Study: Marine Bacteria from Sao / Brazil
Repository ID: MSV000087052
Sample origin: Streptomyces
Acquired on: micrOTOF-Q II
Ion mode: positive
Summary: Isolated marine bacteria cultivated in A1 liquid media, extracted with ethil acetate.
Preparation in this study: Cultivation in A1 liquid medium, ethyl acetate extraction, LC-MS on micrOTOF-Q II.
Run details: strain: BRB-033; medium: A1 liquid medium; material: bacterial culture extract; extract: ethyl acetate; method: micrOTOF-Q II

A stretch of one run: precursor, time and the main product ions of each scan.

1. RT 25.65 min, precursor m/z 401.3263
91.0492:144 97.0638:134 105.0728:73 107.0595:55 108.0776:141 111.0775:55 119.0788:55 123.1164:71 127.0678:79 179.1416:76 277.2148:766 278.2255:107 282.1949:59 283.2650:58 293.2096:56 294.1959:55 295.2227:999 296.2338:204 299.2480:55 357.2707:70 365.2966:229 367.2921:97 380.3857:61 383.2672:58 384.3334:56 386.2715:65 399.3141:55 399.4232:64

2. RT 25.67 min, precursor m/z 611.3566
299.0617:8 355.0668:37 356.0701:15 357.0664:10 418.9920:6 427.2831:9 609.3553:18 611.3519:999

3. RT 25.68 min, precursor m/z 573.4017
111.0768:68 114.0881:40 121.0625:62 133.0858:50 135.0812:41 147.0948:39 283.1768:54 291.2289:999 292.2343:233 297.2295:63 305.1656:65 317.2411:52 335.2521:137 341.1872:50 359.2091:142 361.1912:41 387.3003:54 403.2352:92 404.2389:45 422.3504:50 423.2892:54 447.2563:350 448.2466:91 522.3983:55 529.3517:49 530.3893:46 555.3433:44 571.3325:435

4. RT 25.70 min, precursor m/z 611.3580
299.0656:6 355.0722:29 356.0647:13 357.0727:6 427.2889:5 609.3493:18 611.3550:999

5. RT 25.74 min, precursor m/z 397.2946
91.0471:345 105.0609:364 107.0977:616 113.0527:411 121.0628:999 179.9630:364 271.1654:878 272.2111:392 291.2488:560 299.1594:327 309.0786:355 311.1405:364 313.2125:448 314.1405:710 319.1915:364 322.2301:345 331.9923:551 335.2501:373 336.2733:327 339.1616:308 351.1859:364 356.0435:364 359.2785:318 364.2410:345 368.3101:318 378.2184:318 382.9871:327 395.2181:364

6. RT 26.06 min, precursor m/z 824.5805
177.1079:133 261.2213:194 262.2211:119 286.1632:133 300.9480:153 305.2706:130 329.9559:130 331.2222:240 350.2816:139 365.0900:130 368.2158:119 375.2498:695 376.2548:347 382.8491:119 404.2260:127 404.7783:162 408.1796:136 414.3039:124 419.2873:405 420.2697:316 423.3043:200 424.3336:145 497.2509:133 616.1071:133 807.5325:602 808.5591:999 809.5447:330 810.5690:229

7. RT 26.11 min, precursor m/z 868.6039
261.2250:700 265.0964:355 305.2345:467 306.2416:719 325.1841:392 375.2379:541 376.2639:523 381.2594:514 397.2785:355 419.2689:551 420.2724:906 423.3201:719 430.2233:383 440.2707:401 458.3845:420 465.3258:373 486.3144:364 489.1078:373 506.1967:458 520.3016:467 595.3586:644 614.2333:392 639.5047:476 696.8033:383 785.5052:355 816.3646:364 852.5927:999 853.6009:654

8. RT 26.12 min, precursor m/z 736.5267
121.0638:17 261.2249:23 262.2185:12 292.2199:10 305.2516:23 306.2464:18 310.0998:16 331.2329:40 343.1169:14 375.2507:236 376.2566:79 419.2780:16 425.1971:11 428.1151:13 429.2475:10 431.1705:13 551.4955:24 579.3321:24 643.4321:15 644.4564:11 719.4935:230 720.2673:11 720.4904:96 720.6641:12 721.4891:20 722.5223:12 734.4914:26 736.5195:999

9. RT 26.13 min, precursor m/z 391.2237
95.0810:83 105.0674:83 123.1153:79 258.9162:87 263.1195:159 273.1320:81 283.2471:66 289.1376:115 290.1957:109 291.1196:129 293.1524:115 312.2955:79 317.1836:85 319.1392:165 335.2623:67 337.1582:340 338.1629:91 347.0409:75 353.1849:66 371.2749:103 373.2132:85 374.2655:77 375.1945:95 377.2190:77 386.1703:77 388.8690:81 389.2998:757 391.2233:999

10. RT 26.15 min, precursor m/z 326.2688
89.0477:97 91.0477:319 92.0497:253 92.8802:63 93.0640:277 95.0444:303 96.0550:121 97.0694:87 103.0503:385 105.0634:100 107.0556:127 109.0952:87 115.0229:84 118.0781:113 119.0773:182 121.0627:999 122.0670:92 127.1440:229 149.1274:76 165.1139:111 166.1655:58 264.1274:113 278.1465:76 289.1411:79 291.1130:111 291.2236:108 308.1664:76 309.2092:105

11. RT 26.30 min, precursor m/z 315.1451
62.0423:336 97.0995:729 103.0474:279 107.0473:516 109.0580:287 123.1102:188 133.1042:311 144.1137:180 153.0057:328 253.8037:106 273.7151:123 274.1518:172 275.9644:147 282.0615:221 283.7019:41 283.9276:147 284.0941:500 289.1323:270 296.1463:229 300.7234:66 308.3078:131 313.1623:999 313.2823:90 313.3575:246

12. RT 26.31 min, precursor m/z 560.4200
91.0527:83 107.0869:96 121.0635:157 291.2304:999 292.2314:193 303.2437:82 313.2035:69 315.1689:180 331.2468:129 335.2558:337 341.2231:67 343.1359:124 359.2032:184 382.1806:78 390.1781:88 399.2279:361 400.2374:83 401.2549:77 403.2350:346 418.2451:77 423.3155:186 441.3190:116 485.3481:128 486.2294:69 525.3701:255 543.3884:939 544.3837:364 557.3888:74

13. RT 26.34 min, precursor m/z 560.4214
118.0761:220 121.0623:216 133.0927:211 270.1304:134 273.2094:194 291.0937:271 291.2321:980 293.1578:129 311.1308:132 313.1807:134 315.1618:235 317.2438:249 332.2204:287 335.2456:127 360.7997:170 379.2930:199 399.2411:297 403.2314:299 417.2425:283 423.3070:287 426.2375:127 502.1727:137 525.3793:690 541.3969:292 543.3826:999 544.3810:721 545.3792:132 558.3873:252

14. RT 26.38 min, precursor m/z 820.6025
105.0841:34 119.0869:37 133.0806:50 261.2147:37 270.0728:47 301.2812:51 302.2677:71 332.8877:40 343.1548:50 345.2973:53 353.2226:37 394.2376:35 412.1389:34 423.3103:160 441.2909:34 458.8246:39 468.3067:34 483.2031:36 536.2852:36 548.3038:38 676.2469:34 701.4988:35 703.1054:34 803.5724:212 804.5848:216 805.5668:124 807.5453:235 820.5997:999

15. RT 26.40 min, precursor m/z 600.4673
130.1555:115 277.2132:102 278.2339:76 279.2095:57 291.2198:49 305.2340:48 345.0897:56 375.2565:60 399.2365:45 408.2706:256 409.2890:120 415.2539:416 434.3478:52 447.2488:58 452.2580:999 453.2603:376 454.2517:62 474.2477:603 475.2409:69 475.3886:46 511.3351:44 581.4169:286 582.4144:145 583.4441:120 585.4276:57 587.4065:165 597.3748:52 598.4308:45

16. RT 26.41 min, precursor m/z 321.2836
91.0475:718 95.0805:500 107.0280:64 107.0946:309 109.1102:263 202.1083:309 263.0812:327 265.1039:300 270.2202:282 274.9476:109 275.2900:54 281.8100:145 285.2336:318 285.8698:91 287.2384:999 288.2459:272 289.2173:345 290.1693:309 292.7300:45 303.2147:154 303.6921:54 305.3458:418 306.1339:409 310.3504:82 319.1990:500

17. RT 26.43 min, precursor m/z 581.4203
105.0281:113 121.0959:120 130.1595:171 265.1934:205 267.1914:106 278.2173:461 304.3118:104 323.1131:215 324.1170:106 343.1285:238 361.0987:122 367.2203:104 375.2477:263 404.0240:115 407.3430:261 408.2894:277 409.3034:159 410.3041:113 415.2112:111 434.2186:106 448.2722:145 452.2683:999 453.2695:759 454.2577:104 484.2356:138 501.2872:143 563.1850:104 579.3632:279

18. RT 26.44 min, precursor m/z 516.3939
91.0483:135 119.0826:130 121.0637:144 247.2079:101 269.1736:222 273.2125:83 279.1626:174 291.2324:692 292.2307:254 311.1874:197 315.1776:365 316.1700:92 330.1243:83 331.2722:146 335.2562:713 355.2154:366 356.1997:132 359.2027:468 373.2206:436 374.2242:105 375.2478:188 381.2915:82 383.3352:107 482.3653:98 498.3520:92 499.3571:999 500.3564:270 514.3488:127

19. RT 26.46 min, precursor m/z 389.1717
91.0450:238 103.0550:268 105.0566:190 128.1583:190 129.0538:214 131.0846:232 132.1008:238 149.0230:190 190.0439:256 254.2832:214 256.0888:208 257.1044:202 269.2215:250 274.2757:220 275.1326:196 305.1404:208 329.2104:184 333.1459:250 335.1839:190 337.2655:309 346.2841:166 350.2265:190 352.2778:256 355.2758:196 371.2519:559 375.1922:184 387.2511:999 387.3907:220

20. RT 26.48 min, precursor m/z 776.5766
93.0857:12 123.1141:12 133.0874:38 261.2165:22 291.2367:14 301.2760:32 302.2796:17 305.2465:14 343.1155:12 353.2088:27 371.2227:19 375.2528:110 376.2467:23 382.1826:13 423.3048:26 424.2996:16 433.3606:18 441.2730:24 443.2056:13 485.2907:14 591.3538:26 605.5579:29 759.5413:215 760.5470:110 761.5289:29 763.5120:135 764.5535:14 776.5719:999

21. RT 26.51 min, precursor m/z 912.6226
121.0667:630 272.1858:645 372.1336:553 375.2597:507 376.2489:599 386.0260:461 393.2977:569 405.3490:584 413.4318:615 419.2676:784 422.1678:661 423.3228:492 424.3195:461 484.2356:615 506.1693:722 518.2214:476 547.3179:707 583.1089:692 588.2063:569 682.3870:538 712.4946:599 725.3135:615 748.0477:569 772.3750:569 781.5435:615 852.3447:492 896.6103:522 897.5838:999

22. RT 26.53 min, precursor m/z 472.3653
97.0333:87 103.0463:150 105.0713:316 118.0714:106 121.0793:105 122.0671:113 162.1232:101 166.1038:92 261.2145:88 271.1451:144 291.2320:999 292.2357:268 303.1647:92 311.1851:263 315.1833:247 316.1845:113 329.1948:351 331.2540:154 333.2220:92 335.2501:116 354.2473:88 437.3060:121 453.3026:201 455.3264:515 456.3413:186 457.3205:106 470.2955:105 472.3707:230

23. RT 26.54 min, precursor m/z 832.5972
89.0558:295 101.0564:999 117.0920:367 163.1519:288 265.0238:288 291.2103:374 329.2509:309 343.1503:453 348.2798:352 356.2910:280 378.0659:288 397.2385:295 441.2215:280 467.3710:309 486.2871:331 510.9436:309 523.1074:280 529.3838:367 563.2252:453 563.6021:295 567.2781:280 574.4271:295 579.3937:359 633.4365:280 678.8914:331 698.4244:460 817.2722:302 832.5850:819

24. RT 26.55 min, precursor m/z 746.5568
101.0593:86 223.1149:55 266.2083:55 274.1267:69 323.2042:53 331.2177:66 339.2362:51 343.1337:147 375.2513:212 376.3013:76 381.1317:55 397.2343:126 405.2942:52 423.2964:232 441.2198:58 450.1777:62 453.2821:52 465.3297:51 491.2350:98 523.2686:62 609.3877:68 612.3151:56 663.4332:72 729.5218:179 730.5151:94 743.4995:131 744.5162:129 746.5556:999

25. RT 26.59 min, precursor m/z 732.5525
121.0639:25 133.0865:20 261.2147:30 301.2659:32 305.2437:24 309.1885:28 327.1963:16 331.2530:11 333.1956:12 345.2989:10 349.2789:19 353.2170:24 397.2444:18 423.3059:21 547.3359:26 579.3370:14 589.5375:19 590.5311:16 591.5322:20 715.5208:243 716.5225:104 717.5212:32 718.4987:12 719.4936:248 719.7195:16 720.4911:44 730.5080:18 732.5439:999

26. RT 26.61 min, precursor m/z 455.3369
103.0519:30 121.0644:144 133.0841:42 271.1479:45 273.2278:26 291.2261:123 315.1794:999 316.1829:21 329.1821:21 335.2464:34 441.3174:349

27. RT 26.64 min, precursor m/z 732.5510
117.0902:9 133.0858:29 301.2706:39 302.2758:13 305.2538:13 309.1826:11 333.2297:9 349.2695:12 353.2231:34 397.2398:21 423.3222:10 424.3023:13 433.3543:13 547.3408:19 565.4292:8 579.3395:10 589.5176:21 591.5324:10 592.5301:8 627.4633:9 671.4810:9 675.4807:9 715.5184:251 716.5201:97 717.5125:13 719.4897:113 730.4547:10 732.5430:999

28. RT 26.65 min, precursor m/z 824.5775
105.0749:29 121.0651:43 133.0987:29 158.0896:26 227.7677:26 261.2198:82 275.2315:27 280.1635:29 305.2526:66 306.1272:29 306.2529:45 321.1718:27 334.1810:27 423.2993:64 477.3173:30 501.2742:31 505.2753:26 569.3075:30 588.4300:36 667.3848:25 697.8439:26 764.4993:35 765.4622:25 807.5471:189 808.5436:344 809.5667:75 810.5399:39 824.5727:999

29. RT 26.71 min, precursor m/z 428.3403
91.0519:346 103.0451:213 107.0404:201 111.0395:254 118.0764:201 119.0840:220 121.0721:254 123.1150:186 135.1102:209 258.1064:201 271.1558:524 285.1712:900 287.2316:194 289.2132:285 291.2255:650 292.2310:399 305.1075:182 307.1152:179 335.2626:646 355.1144:262 365.2505:209 371.1152:220 372.1165:327 375.1528:182 411.3067:999 412.3226:182 426.2310:247 426.3974:585

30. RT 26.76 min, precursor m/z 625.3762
103.0477:22 270.0216:33 271.0229:34 293.1906:25 331.2215:28 336.3413:23 347.2457:22 349.2990:26 351.1787:30 379.2157:28 389.1698:25 403.2808:23 422.2860:26 428.2873:23 453.3628:38 455.2808:24 457.1466:23 457.2734:23 485.3447:29 536.9133:22 537.3770:24 595.2756:31 605.3322:33 609.3681:22 622.6356:25 623.3710:58 623.5839:30 625.3701:999

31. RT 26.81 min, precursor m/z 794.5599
95.0784:131 109.0288:85 143.1622:76 289.9283:85 291.1242:94 300.2227:81 323.2154:85 325.2439:88 341.2982:115 356.2284:86 375.2405:129 379.9102:86 385.2097:85 423.2332:161 424.3017:78 453.2644:83 460.0483:83 475.2816:101 487.1409:78 509.2163:86 523.3486:79 593.3108:78 605.5513:999 606.5568:799 607.5546:201 613.6241:78 777.5423:115 779.5257:111

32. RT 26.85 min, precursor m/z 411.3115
91.0488:245 93.0641:213 95.0806:558 105.0715:207 109.1113:245 115.0540:213 157.0935:202 268.2002:229 271.1555:999 272.0369:213 277.0585:239 286.1796:202 287.2378:234 291.0936:213 291.2234:850 293.0881:207 299.9231:282 319.1621:229 327.1805:287 340.2984:303 342.2315:234 343.0603:239 376.9607:229 394.3396:234 395.2943:202 396.4133:351 397.2927:388 409.3223:367

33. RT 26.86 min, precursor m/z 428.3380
91.0564:46 93.0665:62 103.0532:34 105.0658:40 107.0885:20 118.0741:27 121.0667:71 133.0905:31 209.1054:24 271.1525:999 272.1551:131 285.1724:221 291.2302:186 292.2433:42 305.2476:72 306.2481:42 335.2535:46 411.3077:162 412.3114:34

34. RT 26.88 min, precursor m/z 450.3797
95.0443:92 105.0639:77 119.0901:90 145.1227:999 146.1253:88 263.1088:83 273.2001:88 276.1131:83 278.1146:184 289.2346:123 293.1686:96 311.2477:86 315.2135:79 327.2292:107 328.1624:99 331.2565:110 365.2202:85 380.4038:81 390.1532:83 394.3497:92 409.1998:81 411.2004:92 413.2900:134 417.3219:131 418.2461:99 435.3300:127 448.2661:197 448.4121:127

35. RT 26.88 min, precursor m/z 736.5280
107.0504:7 121.0597:15 133.0850:9 261.2198:21 262.2273:6 265.1602:6 305.2462:26 306.2531:13 309.1858:10 331.2634:6 349.2697:20 353.2197:14 376.3117:5 397.2496:9 437.3203:7 481.3470:9 551.5046:7 569.3943:6 579.3329:36 580.3480:10 587.4078:5 631.4307:7 701.4756:6 719.4916:264 720.4973:141 721.4926:30 734.5174:8 736.5184:999

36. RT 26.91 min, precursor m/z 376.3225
105.0711:755 113.0260:197 115.0500:181 118.9637:236 134.0934:197 151.0163:283 190.1153:252 264.1775:212 267.2371:244 277.0872:244 289.0984:212 297.2042:291 314.2267:205 316.1057:275 319.2726:149 320.1123:291 322.1243:362 325.2229:393 333.1754:464 334.3096:165 341.2394:197 342.0107:346 343.2355:582 357.1406:157 359.2806:181 360.0510:330 361.2458:228 374.2828:999

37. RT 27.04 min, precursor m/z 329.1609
96.0347:111 105.0324:117 105.0745:120 110.0548:169 113.0596:124 123.1104:146 125.0896:140 143.0805:26 259.2021:137 260.2310:94 267.1349:150 271.1863:104 281.1339:52 292.1660:52 294.2507:140 295.2222:91 298.1970:55 300.1783:114 310.1874:49 312.8267:52 313.1074:163 313.6980:33 314.3077:33 327.2280:999

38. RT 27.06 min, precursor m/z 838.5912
121.0641:113 262.2519:73 280.1004:54 291.2261:189 292.2281:98 315.2287:60 335.2779:64 376.3244:65 414.2997:79 424.3077:54 425.2152:153 437.3091:155 439.2756:107 440.1257:123 448.3186:54 469.4315:63 473.2685:58 502.7133:76 508.9791:59 631.1414:63 689.4636:58 745.4728:90 746.5090:115 821.5409:92 822.5467:120 823.5544:127 824.5670:58 838.5823:999

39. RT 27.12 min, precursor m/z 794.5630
109.1079:18 121.0620:21 148.0803:25 278.1562:14 285.7343:13 291.2279:44 317.2466:18 320.7495:13 342.9943:13 343.1468:15 365.1971:24 393.2766:35 395.2657:28 423.2887:83 424.3148:34 425.2210:87 485.2960:18 605.5475:129 606.5474:151 607.5434:27 644.4617:17 701.4838:90 702.5033:28 759.5188:15 777.5307:68 778.5331:68 779.5178:26 794.5559:999

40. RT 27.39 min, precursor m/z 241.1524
95.0909:164 105.0661:999 107.0416:318 108.0869:445 123.1577:281

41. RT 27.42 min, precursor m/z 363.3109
97.0963:347 105.0607:374 107.0849:299 109.0956:326 117.0673:319 133.0863:544 154.0726:217 273.0881:265 275.1434:272 278.2043:279 282.1788:156 285.2146:510 291.1113:258 291.2278:394 293.2193:326 299.2448:211 304.2005:306 319.2002:184 319.2881:374 321.1964:156 327.2633:333 335.1371:272 336.9040:224 345.2042:326 347.0875:217 360.3865:170 361.0336:224 361.2636:999

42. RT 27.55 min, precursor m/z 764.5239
101.0044:24 121.0609:48 291.2393:36 297.2424:35 329.1744:50 335.2405:31 357.1536:30 374.3163:39 381.2317:30 389.2638:28 390.2780:45 399.2352:27 401.1565:24 421.3923:25 423.3073:161 424.2946:38 446.1745:24 480.3598:35 501.1877:24 521.0889:25 573.3982:23 579.5317:37 632.4282:32 747.4755:31 748.5084:28 749.4871:45 762.5527:87 764.5143:999

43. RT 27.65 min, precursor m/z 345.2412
93.0625:20 104.0588:41 107.0628:32 107.8640:14 107.9701:33 119.0958:24 262.9526:30 270.1331:35 271.0950:21 283.1306:19 285.1263:24 287.1200:22 297.2026:13 298.2248:19 299.0547:18 302.1344:16 308.2271:18 309.2771:18 316.2578:24 317.1703:20 326.2887:31 327.2133:24 327.2811:26 328.2312:16 329.1910:25 330.1549:21 343.2011:45 345.2386:999

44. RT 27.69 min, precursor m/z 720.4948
119.0518:176 121.0612:226 291.2275:258 331.2650:169 335.2724:144 345.2452:182 351.1863:176 352.3143:178 365.2102:230 366.2087:141 367.1791:198 375.2878:162 379.2783:223 382.1930:144 385.1660:144 389.2607:338 409.2586:146 411.1975:157 435.2967:182 489.3394:153 551.4935:189 578.4944:192 579.5367:999 580.5425:493 702.4752:135 703.4484:228 704.4648:376 718.5016:755

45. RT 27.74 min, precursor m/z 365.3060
96.0479:205 99.0838:377 101.1021:319 111.0407:360 164.0244:328 174.0195:295 276.0091:172 276.0971:336 277.2067:303 295.2212:418 296.2972:336 297.1589:328 299.1275:311 303.2088:164 305.2337:402 317.1815:303 320.1231:278 322.1322:385 322.2848:246 323.2693:278 324.2341:303 325.2320:483 326.9131:492 332.2451:352 347.2202:369 348.2592:311 349.3139:999 363.1740:352

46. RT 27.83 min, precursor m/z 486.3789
91.0572:50 105.0689:173 107.0829:47 121.0623:90 122.0652:42 205.1208:40 261.2220:68 271.1552:85 287.2403:100 289.2135:56 291.2341:171 292.2342:58 293.1781:54 301.2490:76 305.2480:999 306.2448:292 311.1877:204 312.1856:87 315.1758:166 317.2844:44 329.1926:431 335.2541:186 343.2055:85 349.2609:62 451.3271:61 469.3506:417 470.3517:163 484.3769:53

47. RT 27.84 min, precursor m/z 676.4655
105.0665:25 119.0955:15 133.0832:20 263.1716:15 284.7101:15 291.2301:69 325.2442:14 327.7535:16 335.2630:24 338.2695:21 343.2248:39 361.2621:18 363.1901:21 365.2072:15 369.3870:16 374.2977:58 423.3217:17 465.1358:38 527.3490:19 533.2911:17 544.3897:15 598.2943:19 658.4303:27 659.3924:26 660.4526:22 661.4521:27 674.4715:45 676.4588:999

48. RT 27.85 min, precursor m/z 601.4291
107.9690:127 112.0400:127 117.0679:127 121.0808:139 275.1918:141 291.2292:822 295.2169:124 305.2389:141 315.1816:167 320.7467:122 323.2291:139 335.2353:127 365.2055:182 374.3026:999 375.2977:160 399.2590:315 409.3401:160 415.2429:244 423.3213:155 425.2009:148 447.2580:323 466.3142:127 482.3640:117 543.1849:129 587.4202:585 588.4159:160 598.3959:153 599.4664:127

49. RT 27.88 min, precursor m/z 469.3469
91.0486:109 101.0615:135 101.9624:84 105.0623:230 107.0440:147 109.0999:135 113.0568:79 121.0589:359 143.0663:79 145.1098:91 283.1768:175 291.2303:906 293.1687:96 311.1948:302 315.1801:999 329.1870:250 329.3275:112 335.2007:114 360.2953:79 426.2148:90 431.2859:91 437.3120:123 451.3677:93 452.3633:82 455.3403:372 466.4491:151 467.3104:157 467.4252:166

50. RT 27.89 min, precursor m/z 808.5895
91.0568:74 281.1601:69 291.3001:81 317.2479:69 349.0681:86 365.2113:123 366.2010:94 374.3056:315 379.1501:74 389.1330:83 423.3082:337 425.2190:192 426.2263:96 435.2856:77 441.2582:79 457.0932:71 460.2804:93 474.3511:72 475.5405:77 521.1024:86 541.3899:88 642.9682:86 657.4299:138 660.4637:72 685.4386:71 746.2797:77 791.5590:104 808.5792:999

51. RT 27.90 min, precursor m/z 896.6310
106.0707:86 128.1488:140 133.0940:98 323.1411:91 331.1258:83 367.2992:88 374.4083:86 384.3056:78 389.2676:193 409.2817:91 422.7829:88 423.3026:999 424.3055:514 425.3253:132 425.4677:113 429.1863:81 433.2763:282 464.6816:88 493.3862:95 497.2404:91 499.0810:108 506.3579:149 522.1771:81 547.4387:78 747.4839:91 880.5543:103 881.5982:140 882.5614:103
